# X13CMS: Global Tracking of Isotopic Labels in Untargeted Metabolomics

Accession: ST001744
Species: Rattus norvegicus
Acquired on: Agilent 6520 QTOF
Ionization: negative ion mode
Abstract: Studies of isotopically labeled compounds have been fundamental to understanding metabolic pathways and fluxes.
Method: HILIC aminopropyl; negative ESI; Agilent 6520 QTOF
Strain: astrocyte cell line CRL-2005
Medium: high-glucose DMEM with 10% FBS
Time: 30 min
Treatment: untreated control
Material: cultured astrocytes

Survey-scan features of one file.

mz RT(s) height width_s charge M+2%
454.313 78 1.3e4 8 1 -
426.282 79 1.9e4 7 1 -
738.295 87 5.7e4 6 1 7
697.285 88 2.1e6 7 1 9
731.272 88 1.1e5 7 1 15
447.130 88 4.5e4 7 1 -
671.261 88 1.5e4 7 1 41
653.295 88 1.4e4 7 1 34
695.305 89 3.5e5 6 1 -
698.401 89 3.1e5 5 1 -
681.289 89 2.4e4 6 1 17
730.400 90 3.2e5 6 1 14
714.405 90 3.1e5 6 1 13
750.381 90 5.5e4 7 1 46
734.385 90 5.4e4 7 1 43
761.406 90 3.5e4 7 - -
777.401 90 3.1e4 7 - -
728.387 90 2.8e4 7 1 -
712.390 90 2.6e4 6 1 -
760.416 90 2.3e4 7 - -
746.395 91 2.7e5 6 1 14
540.266 91 1.2e5 6 1 8
758.430 91 7.4e4 6 1 -
524.271 91 6.4e4 7 1 8
762.393 91 5.3e4 6 1 22
790.420 91 5.3e4 6 1 24
774.425 91 5.1e4 7 1 -
766.375 91 4.1e4 7 1 47
744.404 91 3.3e4 6 1 -
778.394 91 3.0e4 7 1 20
793.397 91 2.5e4 7 1 29
809.389 91 1.9e4 6 1 -
776.411 91 1.8e4 7 - -
485.064 91 1.7e4 6 1 -
598.272 91 1.6e4 6 1 -
806.416 91 1.5e4 6 1 33
435.284 91 1.3e4 5 - -
782.371 92 3.0e4 6 1 46
556.261 92 1.3e4 7 1 -
157.122 93 4.8e5 4 1 -
242.174 93 3.6e5 4 1 -
336.324 93 1.0e5 5 1 -
384.308 93 6.8e4 4 1 -
226.179 93 3.6e4 5 - -
270.205 93 1.5e4 4 - -
993.588 94 4.2e4 7 1 -
515.425 94 1.9e4 4 - -
205.158 95 7.8e5 5 1 -
329.044 95 1.1e5 5 1 -
389.065 95 2.6e4 5 - -
311.291 95 2.2e4 5 - -
265.178 95 1.6e4 4 - -
945.662 95 1.6e4 4 - -
534.483 95 1.4e4 5 - -
417.318 96 3.2e6 7 1 5
715.602 96 1.0e6 5 1 13
343.167 96 3.5e5 5 1 -
403.301 96 2.5e5 7 1 6
641.565 96 2.6e4 5 1 -
671.136 96 2.5e4 4 - -
701.470 96 1.9e4 4 - -
350.302 96 1.9e4 5 - -
329.148 96 1.6e4 5 - -
887.621 96 1.5e4 6 - -
283.262 97 7.1e6 6 1 3
393.274 97 2.3e5 7 1 32
44.999 97 6.8e4 9 - -
339.229 97 5.9e4 5 1 -
281.246 97 5.1e4 7 1 -
613.534 97 4.1e4 7 1 -
269.245 97 3.3e4 6 - -
415.301 97 3.0e4 6 1 -
219.173 97 3.0e4 6 - -
377.302 97 2.6e4 8 - -
392.183 97 2.0e4 5 - -
45.995 97 1.8e4 9 - -
261.132 97 1.5e4 5 - -
829.579 97 1.4e4 4 - -
676.317 97 1.3e4 8 - -
255.231 98 2.4e6 7 1 2
389.287 98 1.2e6 7 1 5
59.015 98 9.4e5 15 1 -
687.571 98 3.5e5 5 1 12
659.539 98 8.1e4 5 1 -
371.277 98 7.7e4 5 1 -
375.272 98 7.7e4 7 1 -
359.163 98 4.4e4 5 1 -
352.318 98 3.6e4 5 1 -
368.312 98 2.5e4 9 - -
692.312 98 2.4e4 6 - -
253.214 98 2.1e4 6 - -
507.152 98 1.9e4 4 - -
177.127 98 1.7e4 5 - -
34.970 98 1.4e4 8 - -
221.152 98 1.3e4 8 - -
401.323 99 1.7e5 5 1 -
197.096 99 1.1e5 5 1 -
297.241 99 7.5e4 5 - -
365.243 99 3.7e4 6 - -
227.198 99 2.7e4 8 - -
437.297 99 2.4e4 4 - -
307.063 99 1.3e4 5 - -
743.466 99 1.6e5 6 1 14
247.042 99 6.6e4 5 - -
461.341 99 5.1e4 4 - -
61.989 99 4.5e4 14 - -
816.525 99 1.2e4 4 - -
827.393 100 1.4e6 5 1 17
413.193 100 1.0e6 7 1 5
473.213 100 8.4e5 5 1 7
771.498 100 3.6e5 6 1 14
373.291 100 8.8e4 5 1 -
149.093 100 8.3e4 3 - -
433.313 100 6.0e4 5 - -
459.198 100 5.0e4 6 1 -
219.101 100 4.8e4 5 - -
299.256 100 4.8e4 5 - -
133.065 100 4.8e4 6 - -
1049.483 100 4.5e4 8 1 24
491.350 100 2.1e4 5 - -
845.528 100 1.7e4 4 1 -
370.328 100 1.6e4 5 - -
669.430 100 1.3e4 6 1 -
279.122 101 1.0e6 5 1 3
145.049 101 2.2e5 5 1 -
115.039 101 7.5e4 5 1 27
85.029 101 7.3e4 5 1 -
288.064 101 4.4e4 5 - -
60.994 101 4.3e4 7 - -
449.170 101 4.1e4 6 1 37
457.183 101 4.1e4 6 1 -
97.029 101 3.3e4 6 - -
91.037 101 1.9e4 8 - -
127.039 101 1.6e4 6 - -
433.201 101 1.3e4 6 - -
385.176 102 3.5e5 5 1 4
355.165 102 9.2e4 5 1 -
162.055 102 8.2e4 4 - -
435.353 102 5.1e4 4 - -
128.070 102 4.4e4 5 - -
799.367 102 3.8e4 4 1 -
843.388 102 3.0e4 6 1 20
265.108 102 2.2e4 4 - -
237.091 102 2.1e4 7 - -
448.173 102 1.6e4 4 - -
429.188 103 3.2e5 6 1 8
149.060 103 1.7e5 8 1 2
445.194 103 1.3e5 5 1 -
815.370 103 1.7e4 4 1 -
389.012 103 1.4e4 4 - -
489.208 104 5.2e4 7 1 -
179.056 104 1.5e4 8 - -
859.374 104 1.4e4 5 1 -
165.040 105 4.0e4 5 1 -
329.045 105 1.8e4 5 - -
73.030 105 1.7e4 46 - -
233.045 106 4.6e5 5 1 -
173.023 106 3.4e5 5 1 -
219.029 106 2.6e4 5 - -
135.045 106 2.3e4 6 - -
153.018 106 2.3e4 5 - -
142.032 106 2.1e4 4 - -
123.051 106 1.8e4 5 - -
894.578 106 1.7e4 4 1 -
133.011 106 1.5e4 4 - -
230.173 106 1.4e4 4 - -
401.160 106 1.4e4 5 - -
145.122 107 3.9e4 8 - -
868.565 107 3.6e4 4 1 -
870.577 107 2.5e4 4 1 30
866.555 107 2.4e4 4 1 -
126.995 107 1.7e4 4 - -
134.060 107 1.6e4 4 - -
844.574 108 2.7e4 6 1 -
842.551 108 2.7e4 4 1 -
249.167 108 1.8e4 5 - -
146.024 109 7.5e5 4 1 1
251.127 109 1.1e5 5 - -
846.578 109 4.9e4 6 1 15
214.179 109 4.8e4 5 - -
311.149 109 3.4e4 4 - -
209.117 109 3.2e4 4 - -
818.550 110 7.3e4 6 1 -
820.560 110 4.2e4 5 1 -
117.048 110 1.8e4 4 - -
816.556 110 1.7e4 6 1 -
792.531 111 9.6e4 6 1 15
790.531 111 3.8e4 7 1 -
144.044 111 3.7e4 4 - -
388.152 111 2.9e4 4 - -
178.086 112 1.7e5 3 - -
417.153 112 4.1e4 4 1 -
754.289 112 4.0e4 5 1 -
191.127 112 3.6e4 5 - -
238.107 112 2.3e4 3 - -
86.025 112 2.0e4 4 - -
75.045 112 1.9e4 7 - -
190.143 112 1.7e4 4 - -
556.320 113 5.3e5 5 1 7
584.350 113 2.8e5 5 1 -
